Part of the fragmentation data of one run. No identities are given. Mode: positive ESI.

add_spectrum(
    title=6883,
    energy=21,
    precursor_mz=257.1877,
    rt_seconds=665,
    ions={69.9631: 1, 194.0108: 1, 195.0133: 3, 211.0313: 1, 257.1876: 100}
)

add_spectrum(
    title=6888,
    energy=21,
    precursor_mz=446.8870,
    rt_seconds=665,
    ions={107.9961: 37, 141.8441: 42, 149.0235: 48, 161.8529: 43, 167.0338: 49, 174.9379: 100, 202.0656: 74, 205.8857: 40, 275.0461: 46, 329.8491: 46}
)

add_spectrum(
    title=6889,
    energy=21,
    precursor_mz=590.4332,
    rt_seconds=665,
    ions={65.9622: 14, 67.9181: 17, 102.1277: 100, 499.7429: 14}
)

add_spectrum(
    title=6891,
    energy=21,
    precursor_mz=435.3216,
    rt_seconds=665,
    ions={55.9085: 22, 104.0975: 20, 141.9497: 18, 166.1552: 18, 174.0243: 20, 203.1523: 19, 435.3251: 100}
)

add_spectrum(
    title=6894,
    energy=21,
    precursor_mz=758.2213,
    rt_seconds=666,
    ions={149.0446: 8, 167.0550: 4, 184.0731: 19, 221.0847: 9, 225.0429: 3, 239.0960: 6, 268.8444: 3, 281.0509: 16, 299.0615: 31, 341.0178: 6, 355.0700: 16, 359.0287: 13, 364.7115: 2, 415.0351: 13, 429.0891: 13, 503.1063: 13, 758.2209: 100}
)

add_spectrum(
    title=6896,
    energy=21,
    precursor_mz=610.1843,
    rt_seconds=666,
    ions={66.0543: 8, 74.0965: 20, 77.8825: 8, 153.1879: 9, 245.8786: 9, 299.0619: 15, 350.4323: 9, 355.0695: 76, 428.8968: 8, 458.3367: 9, 498.2787: 9, 537.5354: 19, 571.6895: 9, 610.1827: 100}
)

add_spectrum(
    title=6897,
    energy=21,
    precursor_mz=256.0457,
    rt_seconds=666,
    ions={88.0757: 9, 125.1074: 10, 194.0093: 61, 256.0461: 100}
)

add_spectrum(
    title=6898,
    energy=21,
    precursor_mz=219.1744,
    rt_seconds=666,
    ions={48.9227: 2, 82.9487: 2, 102.0367: 2, 119.9584: 2, 203.0852: 13, 203.1426: 3, 219.1743: 100}
)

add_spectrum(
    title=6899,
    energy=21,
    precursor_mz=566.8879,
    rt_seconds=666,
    ions={64.9775: 44, 102.1274: 28, 158.9644: 72, 178.0430: 26, 179.9405: 26, 197.0907: 26, 200.0013: 26, 201.8845: 28, 280.9319: 28, 282.2787: 76, 283.2830: 89, 299.3069: 34, 300.3088: 51, 310.3101: 57, 310.3308: 44, 311.3134: 100, 325.1815: 28, 327.0190: 30, 327.3371: 51, 328.3400: 72, 430.9135: 85, 529.4853: 32}
)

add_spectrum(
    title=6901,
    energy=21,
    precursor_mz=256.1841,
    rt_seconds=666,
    ions={194.0092: 6, 256.1840: 100}
)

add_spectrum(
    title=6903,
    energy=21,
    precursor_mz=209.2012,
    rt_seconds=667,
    ions={135.0803: 1, 149.0233: 4, 167.0337: 1, 209.2010: 100}
)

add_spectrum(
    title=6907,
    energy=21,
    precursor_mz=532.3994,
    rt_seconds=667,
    ions={65.9770: 28, 123.9412: 46, 142.1226: 100, 448.9234: 32}
)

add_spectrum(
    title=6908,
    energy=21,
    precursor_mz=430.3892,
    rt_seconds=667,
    ions={60.0808: 8, 64.9774: 10, 98.9842: 4, 146.9154: 3, 158.9639: 100, 218.1396: 4, 311.2954: 5, 328.3371: 4, 430.3898: 10}
)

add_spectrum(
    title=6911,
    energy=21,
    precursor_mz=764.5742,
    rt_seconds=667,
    ions={102.1276: 100, 764.5740: 39}
)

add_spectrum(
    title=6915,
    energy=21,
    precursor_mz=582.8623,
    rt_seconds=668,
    ions={131.3559: 19, 183.2859: 17, 203.0852: 100, 221.5508: 16, 229.8557: 21, 530.4669: 18}
)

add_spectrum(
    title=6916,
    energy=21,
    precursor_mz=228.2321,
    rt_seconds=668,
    ions={168.1747: 15, 228.2321: 100}
)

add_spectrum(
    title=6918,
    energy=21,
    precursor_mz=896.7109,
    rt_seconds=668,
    ions={106.8857: 29, 152.9288: 34, 202.0656: 46, 207.0384: 31, 253.7962: 31, 275.0946: 28, 499.4803: 31, 896.7148: 100}
)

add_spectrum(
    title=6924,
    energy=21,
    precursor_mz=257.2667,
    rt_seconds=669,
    ions={68.9367: 1, 88.0754: 1, 102.0911: 1, 194.0097: 1, 195.0126: 2, 196.0050: 2, 257.2668: 100}
)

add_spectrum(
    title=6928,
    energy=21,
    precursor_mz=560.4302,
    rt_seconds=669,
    ions={81.9303: 28, 158.9643: 100, 170.1541: 38, 196.7889: 29, 315.1812: 28}
)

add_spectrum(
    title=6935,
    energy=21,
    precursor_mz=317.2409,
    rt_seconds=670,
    ions={95.0724: 13, 99.8801: 9, 102.1276: 100}
)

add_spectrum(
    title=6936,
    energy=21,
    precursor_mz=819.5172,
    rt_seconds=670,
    ions={156.1742: 66, 194.8095: 60, 401.2544: 65, 547.4716: 100, 548.4759: 95}
)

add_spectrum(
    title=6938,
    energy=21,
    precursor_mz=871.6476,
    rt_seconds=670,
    ions={123.9411: 9, 209.2012: 100, 218.8643: 9, 382.9423: 10, 535.6986: 9, 683.8420: 10, 871.6555: 11}
)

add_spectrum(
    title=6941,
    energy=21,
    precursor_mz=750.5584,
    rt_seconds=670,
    ions={88.1120: 100, 750.5582: 56}
)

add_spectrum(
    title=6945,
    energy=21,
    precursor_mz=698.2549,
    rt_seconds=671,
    ions={98.0060: 19, 159.0111: 20, 221.0840: 33, 295.1030: 36, 298.2084: 17, 369.1212: 27, 477.1219: 21, 538.0000: 19, 698.2501: 100}
)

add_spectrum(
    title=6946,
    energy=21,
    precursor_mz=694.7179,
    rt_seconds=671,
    ions={89.9192: 14, 102.1276: 100, 184.0036: 16, 234.1781: 14, 243.2722: 13, 371.1732: 16, 625.0409: 17, 694.7206: 30}
)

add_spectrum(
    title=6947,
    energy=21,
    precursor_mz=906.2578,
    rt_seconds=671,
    ions={99.1243: 27, 120.8389: 25, 199.8328: 26, 260.3030: 27, 355.0706: 47, 429.0868: 39, 507.0448: 33, 731.7528: 32, 811.7833: 26, 864.9034: 30, 895.8069: 27, 906.2593: 100}
)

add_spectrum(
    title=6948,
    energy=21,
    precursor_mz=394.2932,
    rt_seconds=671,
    ions={53.9607: 49, 56.9301: 42, 71.0854: 51, 117.0671: 41, 150.0265: 63, 151.0289: 51, 158.9122: 45, 209.1170: 100, 310.7451: 48, 394.2988: 59}
)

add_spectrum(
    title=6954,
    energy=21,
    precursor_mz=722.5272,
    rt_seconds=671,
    ions={89.0346: 2, 140.1100: 2, 164.8333: 2, 402.4502: 2, 495.2647: 10, 551.3273: 21, 585.0231: 2, 607.3905: 29, 624.8578: 2, 663.4536: 33, 722.5267: 100}
)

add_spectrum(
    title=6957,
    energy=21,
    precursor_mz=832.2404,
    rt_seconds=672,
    ions={170.1904: 54, 184.0733: 32, 204.8154: 28, 206.1023: 27, 221.0844: 56, 226.2523: 27, 248.2106: 31, 274.8974: 26, 281.0516: 28, 299.0623: 59, 325.3608: 26, 355.0696: 100, 356.0704: 77, 429.0864: 28, 558.2582: 28}
)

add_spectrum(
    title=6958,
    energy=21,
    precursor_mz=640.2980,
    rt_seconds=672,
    ions={101.0222: 18, 102.1277: 100, 103.1313: 23, 112.8605: 16, 150.1484: 14, 283.2878: 15, 295.2902: 15, 415.3180: 17, 520.5112: 17, 595.4392: 15}
)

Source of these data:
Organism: Homo sapiens; human cytomegalovirus
Instrument: Thermo Orbitrap Exploris 240
Study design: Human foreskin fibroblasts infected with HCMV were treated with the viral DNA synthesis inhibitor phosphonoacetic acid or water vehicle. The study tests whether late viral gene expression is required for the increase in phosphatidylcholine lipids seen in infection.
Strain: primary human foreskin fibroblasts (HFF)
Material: cultured primary fibroblast cells
Treatment: HCMV infection with vehicle (water)
Method: positive mode, reversed phase C18
Time: 72 hours post infection
Study: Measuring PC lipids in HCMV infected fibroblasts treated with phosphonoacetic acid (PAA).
